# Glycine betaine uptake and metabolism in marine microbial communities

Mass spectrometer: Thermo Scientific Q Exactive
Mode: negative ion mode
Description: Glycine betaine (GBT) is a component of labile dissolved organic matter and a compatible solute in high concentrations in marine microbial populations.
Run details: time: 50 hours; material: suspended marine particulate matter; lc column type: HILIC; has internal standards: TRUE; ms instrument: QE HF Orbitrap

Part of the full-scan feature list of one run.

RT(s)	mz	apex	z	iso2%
121	253.1447	3.0e5	-	-
122	60.9787	2.3e5	-	-
122	117.0183	1.7e5	-	-
122	325.1848	1.3e5	-	-
123	173.1176	7.0e5	-	-
124	178.9023	1.1e5	-	-
126	60.8696	7.1e5	-	-
126	309.2075	1.4e5	-	-
126	115.0390	1.1e5	-	-
127	294.9038	8.6e4	-	-
128	171.0669	5.0e5	-	-
128	213.0886	1.6e5	-	-
129	96.0080	1.6e5	-	-
129	201.1492	1.3e5	-	-
130	228.0056	2.4e5	-	-
130	231.9741	2.1e5	-	-
130	137.9396	1.6e5	-	-
130	141.0004	1.3e5	-	-
131	159.1019	3.1e5	-	-
133	121.0508	6.8e5	-	-
133	118.0400	4.8e5	-	-
133	131.0353	4.7e5	-	-
133	159.0668	4.6e5	-	-
133	112.9845	3.4e5	-	-
133	172.0622	3.1e5	-	-
133	213.9634	2.4e5	-	-
133	144.0558	2.4e5	-	-
133	198.0780	2.2e5	-	-
133	76.9688	1.7e5	-	-
134	163.0617	5.2e5	-	-
134	123.0553	5.0e5	-	-
134	61.0269	3.6e5	-	-
134	112.9981	1.6e5	-	-
134	108.0192	1.4e5	-	-
134	123.9010	1.2e5	-	-
135	61.0168	7.4e5	-	-
135	215.1650	1.2e5	-	-
135	323.1864	1.2e5	-	-
136	170.0274	5.7e5	-	-
136	351.2180	1.7e5	-	-
137	60.9791	3.1e5	-	-
138	118.9258	1.2e5	-	-
139	199.0066	2.2e5	-	-
140	61.0017	6.5e5	-	-
140	145.0861	3.6e5	-	-
140	228.0032	2.1e5	-	-
141	92.0242	7.7e5	-	-
141	82.0286	6.5e5	-	-
141	123.0553	6.4e5	-	-
141	111.0553	5.9e5	-	-
141	138.0663	5.7e5	-	-
141	136.0506	5.6e5	-	-
141	171.0669	5.4e5	-	-
141	110.0348	5.3e5	-	-
141	107.0433	5.2e5	-	-
141	134.0350	5.1e5	-	-
141	157.0512	4.9e5	-	-
141	150.0664	4.9e5	-	-
141	159.0669	4.7e5	-	-
141	131.0353	4.6e5	-	-
141	122.0349	4.0e5	-	-
141	124.0505	3.6e5	-	-
141	173.0825	3.2e5	-	-
141	107.0240	2.7e5	-	-
141	165.9631	2.5e5	-	-
141	177.0775	2.4e5	-	-
141	125.0345	1.9e5	-	-
141	185.1176	1.3e5	-	-
141	225.0891	1.2e5	-	-
142	202.1233	2.5e5	-	-
142	180.0329	2.2e5	-	-
142	227.2015	1.3e5	-	-
142	115.0390	1.0e5	-	-
143	61.9981	2.2e5	-	-
143	61.0368	1.7e5	-	-
144	239.1399	1.6e5	-	-
144	171.0114	1.5e5	-	-
145	201.1491	4.4e5	-	-
145	165.9783	3.0e5	-	-
145	129.0547	2.0e5	-	-
145	87.0076	1.1e5	-	-
146	173.1177	1.8e5	-	-
147	72.0079	2.6e5	-	-
147	325.1861	1.5e5	-	-
147	148.0696	9.7e4	-	-
148	242.1763	3.2e5	-	-
148	227.9994	2.0e5	-	-
149	171.1020	2.8e5	-	-
149	61.0051	2.4e5	-	-
149	228.9318	1.7e5	-	-
150	189.0776	1.8e5	-	-
150	108.0556	1.7e5	-	-
150	281.1607	1.6e5	-	-
150	154.0866	1.6e5	-	-
150	108.0191	1.3e5	-	-
150	123.9010	1.1e5	-	-
151	134.0060	5.6e5	-	-
151	114.0185	1.5e5	-	-
152	149.0600	2.6e5	-	-
153	199.0971	1.5e5	-	-
154	120.0557	6.3e5	-	-
154	145.0511	5.9e5	-	-
154	130.0401	5.0e5	-	-
154	131.0353	4.2e5	-	-
154	118.0400	4.0e5	-	-
154	159.0668	3.5e5	-	-
154	123.0553	3.3e5	-	-
154	177.0775	2.5e5	-	-
154	198.0780	2.4e5	-	-
154	162.0777	2.3e5	-	-
154	162.0665	2.2e5	-	-
154	213.0884	1.8e5	-	-
154	173.0822	1.8e5	-	-
154	92.0494	1.5e5	-	-
155	169.0079	2.4e5	-	-
155	229.1557	1.7e5	-	-
156	170.0815	1.9e5	-	-
157	187.0617	1.2e5	-	-
158	149.0001	4.8e5	-	-
158	187.1334	2.8e5	-	-
158	141.0005	1.1e5	-	-
159	124.0506	2.1e5	-	-
159	146.9651	9.8e4	-	-
160	135.0441	3.0e5	-	-
161	92.0204	5.8e5	-	-
161	93.0178	3.5e5	-	-
161	115.0390	1.4e5	-	-
162	60.8695	6.3e5	-	-
162	167.0867	5.8e5	-	-
162	569.2650	4.3e5	-	-
162	93.0002	3.6e5	-	-
162	157.0861	3.3e5	-	-
162	143.0705	3.0e5	-	-
162	61.9982	2.2e5	-	-
162	487.3063	1.6e5	-	-
162	357.0620	7.1e5	-	-
162	546.2575	5.5e5	-	-
162	159.1018	4.1e5	-	-
162	312.1709	2.8e5	-	-
162	201.1239	2.1e5	-	-
162	65.9972	1.7e5	-	-
162	97.0396	1.6e5	-	-
162	185.0819	1.5e5	-	-
162	187.0971	1.5e5	-	-
162	96.0079	1.4e5	-	-
163	121.0509	5.9e5	-	-
163	96.9589	5.7e5	-	-
163	178.0265	4.0e5	-	-
163	147.0667	3.8e5	-	-
163	175.0618	3.1e5	-	-
163	172.0622	2.2e5	-	-
163	205.1594	2.2e5	-	-
163	227.9967	2.0e5	-	-
163	243.1602	2.0e5	-	-
163	61.0050	1.8e5	-	-
163	87.0076	1.2e5	-	-
163	311.1692	1.1e5	-	-
164	102.0549	1.6e5	-	-
164	118.9257	1.3e5	-	-
164	117.0183	1.0e5	-	-
164	128.0343	9.2e4	-	-
165	164.0346	2.4e5	-	-
165	74.9926	2.1e5	-	-
167	194.9054	2.9e5	-	-
169	188.9389	2.4e5	-	-
169	143.9147	9.7e4	-	-
170	99.9247	1.6e5	-	-
171	112.9845	1.2e5	-	-
172	60.9570	2.6e5	-	-
172	239.1400	1.3e5	-	-
175	61.0090	2.0e5	-	-
175	140.0094	1.3e5	-	-
175	146.9651	1.2e5	-	-
177	118.9258	1.2e5	-	-
178	96.0080	1.2e5	-	-
179	102.0549	1.3e5	-	-
180	60.8695	6.8e5	-	-
180	92.0242	6.4e5	-	-
180	148.0507	6.0e5	-	-
180	136.0506	5.7e5	-	-
180	163.0618	5.7e5	-	-
180	82.0286	5.5e5	-	-
180	121.0508	5.4e5	-	-
180	150.0664	4.9e5	-	-
180	171.0668	4.6e5	-	-
180	124.0506	4.5e5	-	-
180	123.0553	4.5e5	-	-
180	130.0400	4.2e5	-	-
180	111.0553	4.2e5	-	-
180	159.0666	4.0e5	-	-
180	110.0348	3.8e5	-	-
180	131.0353	3.6e5	-	-
180	138.0662	3.4e5	-	-
180	186.0780	3.4e5	-	-
180	147.0667	3.1e5	-	-
180	122.0349	2.7e5	-	-
180	157.0511	2.3e5	-	-
180	173.0824	2.1e5	-	-
180	144.0559	1.8e5	-	-
180	294.9038	1.2e5	-	-
180	167.0569	9.5e4	-	-
181	180.9575	1.3e5	-	-
182	228.9318	2.6e5	-	-
183	112.9982	1.4e5	-	-
184	60.9737	2.1e5	-	-
184	123.9010	1.4e5	-	-
186	61.0359	3.3e5	-	-
187	61.0268	2.7e5	-	-
187	96.9687	1.0e5	-	-
188	227.9941	1.7e5	-	-
188	115.0390	1.2e5	-	-
189	239.1402	1.3e5	-	-
192	60.9672	3.7e5	-	-
192	74.9926	1.4e5	-	-
193	102.0549	1.2e5	-	-
194	60.8696	6.4e5	-	-
194	92.0242	6.1e5	-	-
194	171.0669	3.6e5	-	-
194	111.0553	3.6e5	-	-
194	110.0349	2.7e5	-	-
194	131.0354	2.3e5	-	-
194	95.0240	2.3e5	-	-
194	99.0188	2.0e5	-	-
194	111.0189	1.6e5	-	-
194	97.0396	1.6e5	-	-
195	145.0511	7.0e5	-	-
195	133.0510	4.2e5	-	-
195	105.0447	3.6e5	-	-
195	134.0350	3.3e5	-	-
195	146.0716	1.8e5	-	-
195	162.0666	1.5e5	-	-
195	189.0774	1.5e5	-	-
195	112.9981	1.4e5	-	-
198	60.8696	7.8e5	-	-
198	60.9732	1.5e5	-	-
198	129.0911	1.4e5	-	-
198	80.9156	1.2e5	-	-
198	294.9038	1.2e5	-	-
198	146.9651	9.9e4	-	-
199	193.0501	1.6e5	-	-
199	90.9703	1.1e5	-	-
199	325.1848	1.1e5	-	-
199	166.9569	1.0e5	-	-
200	133.9907	2.0e5	-	-
201	120.0557	5.0e5	-	-
201	99.9247	1.6e5	-	-
201	105.9348	1.2e5	-	-
201	100.0029	8.9e4	-	-
203	60.9792	3.9e5	-	-
205	227.2015	1.5e5	-	-
206	88.0028	9.9e4	-	-
207	61.0098	2.0e5	-	-
207	114.0186	1.7e5	-	-
208	130.0631	3.2e5	-	-
208	227.9885	2.2e5	-	-
209	120.0557	4.9e5	-	-
209	130.0400	4.4e5	-	-
209	171.0668	3.8e5	-	-
209	122.9665	1.7e5	-	-
209	134.8937	1.3e5	-	-
211	60.9474	4.4e5	-	-
211	125.0346	3.2e5	-	-
212	60.9667	7.3e5	-	-
212	61.0368	1.7e5	-	-
213	61.0167	4.7e5	-	-
213	108.0556	1.1e5	-	-
214	112.9845	1.1e5	-	-
216	61.0031	4.5e5	-	-
218	82.0399	7.5e5	-	-
218	132.0557	6.6e5	-	-
218	92.0242	4.9e5	-	-
218	136.0507	3.9e5	-	-
218	148.0507	3.7e5	-	-
218	134.0350	3.6e5	-	-
218	118.0400	3.6e5	-	-
218	147.0667	2.8e5	-	-
218	157.0511	2.8e5	-	-
218	110.0348	2.3e5	-	-
218	227.2016	1.3e5	-	-
219	110.9747	6.9e5	-	-
219	145.0510	6.5e5	-	-
219	88.0028	1.2e5	-	-
220	68.0130	3.6e5	-	-
220	81.0446	3.4e5	-	-
220	163.0618	3.4e5	-	-
220	186.0780	3.0e5	-	-
220	159.0669	2.4e5	-	-
220	122.9665	1.9e5	-	-
220	146.0715	1.1e5	-	-
222	60.9573	2.5e5	-	-
223	84.9500	2.8e5	-	-
223	239.1400	1.3e5	-	-
223	85.0283	3.2e5	-	-
223	61.0270	3.1e5	-	-
224	90.9702	1.3e5	-	-
224	102.0549	1.2e5	-	-
225	82.9529	7.2e5	-	-
225	114.9351	5.1e5	-	-
226	186.0064	3.8e5	-	-
226	60.9566	3.4e5	-	-
226	61.9984	2.3e5	-	-
226	137.9396	1.5e5	-	-
226	154.0866	1.4e5	-	-
227	61.0169	5.9e5	-	-
227	339.9044	5.0e5	-	-
227	60.9738	1.8e5	-	-
228	74.9926	1.1e5	-	-
229	99.9247	1.0e5	-	-
231	72.0079	1.6e5	-	-
231	100.0028	8.4e4	-	-
232	159.0667	1.3e5	-	-
232	134.8937	1.1e5	-	-
232	147.0668	1.1e5	-	-
233	122.9665	1.6e5	-	-
233	112.9845	1.3e5	-	-
233	173.0823	8.5e4	-	-
234	162.9593	2.7e5	-	-
234	227.9827	2.0e5	-	-
234	105.9348	9.5e4	-	-
236	112.9981	1.7e5	-	-
236	100.0393	1.6e5	-	-
237	311.1691	1.8e5	-	-
237	146.9651	1.2e5	-	-
238	123.9010	1.2e5	-	-
238	129.0911	1.1e5	-	-
239	213.0118	2.2e5	-	-
239	118.0400	3.4e5	-	-
239	188.0928	9.6e4	-	-
239	134.8937	9.1e4	-	-
240	82.0286	7.0e5	-	-
240	61.0169	5.3e5	-	-
240	136.0506	5.0e5	-	-
240	99.0188	4.9e5	-	-
240	105.0447	4.6e5	-	-
240	133.0510	4.5e5	-	-
240	134.0351	4.1e5	-	-
240	111.0553	4.0e5	-	-
240	150.0664	4.0e5	-	-
240	107.0241	3.2e5	-	-
240	137.0347	2.7e5	-	-
240	122.0349	2.7e5	-	-
240	96.0556	2.0e5	-	-
240	93.0446	1.4e5	-	-
241	102.0549	9.4e4	-	-
243	227.9833	2.0e5	-	-
244	60.9570	2.9e5	-	-
247	61.0269	3.2e5	-	-
248	114.9352	6.2e5	-	-
248	129.0911	1.2e5	-	-
250	239.1127	7.8e4	-	-
251	82.0286	6.8e5	-	-
251	66.0086	6.5e5	-	-
251	175.0618	4.6e5	-	-
251	123.0666	4.3e5	-	-
251	177.0774	4.0e5	-	-
251	65.9972	4.0e5	-	-
251	124.0506	3.8e5	-	-
251	107.0240	3.8e5	-	-
251	108.0191	3.8e5	-	-
251	162.0778	3.1e5	-	-
251	189.0776	2.8e5	-	-
251	151.0617	1.1e5	-	-
252	121.0509	7.6e5	-	-
252	130.0401	6.3e5	-	-
252	148.0508	6.1e5	-	-
252	150.0665	5.6e5	-	-
252	157.0511	5.0e5	-	-
252	122.0349	4.9e5	-	-
252	162.0665	2.8e5	-	-
252	90.0086	2.5e5	-	-
252	146.0715	2.2e5	-	-
252	93.0082	2.2e5	-	-
253	163.0617	7.4e5	-	-
253	133.0510	7.3e5	-	-
253	105.0447	6.8e5	-	-
253	68.0130	6.6e5	-	-
253	186.0780	6.1e5	-	-
253	159.0668	6.0e5	-	-
253	147.0667	5.8e5	-	-
253	118.0400	5.7e5	-	-
253	131.0354	5.4e5	-	-
253	171.0669	5.3e5	-	-
253	99.0189	4.9e5	-	-
253	138.0663	4.8e5	-	-
253	134.0350	4.4e5	-	-
253	95.0239	4.3e5	-	-
253	173.0825	4.1e5	-	-
253	172.0621	3.6e5	-	-
253	144.0558	3.5e5	-	-
253	135.0666	3.1e5	-	-
253	97.0396	2.9e5	-	-
253	108.0556	2.7e5	-	-
253	198.0781	2.7e5	-	-
253	96.0556	2.4e5	-	-
253	74.0235	2.1e5	-	-
253	191.0933	1.7e5	-	-
253	72.0079	1.4e5	-	-
253	188.0931	8.7e4	-	-
254	123.0553	6.5e5	-	-
254	60.9668	6.1e5	-	-
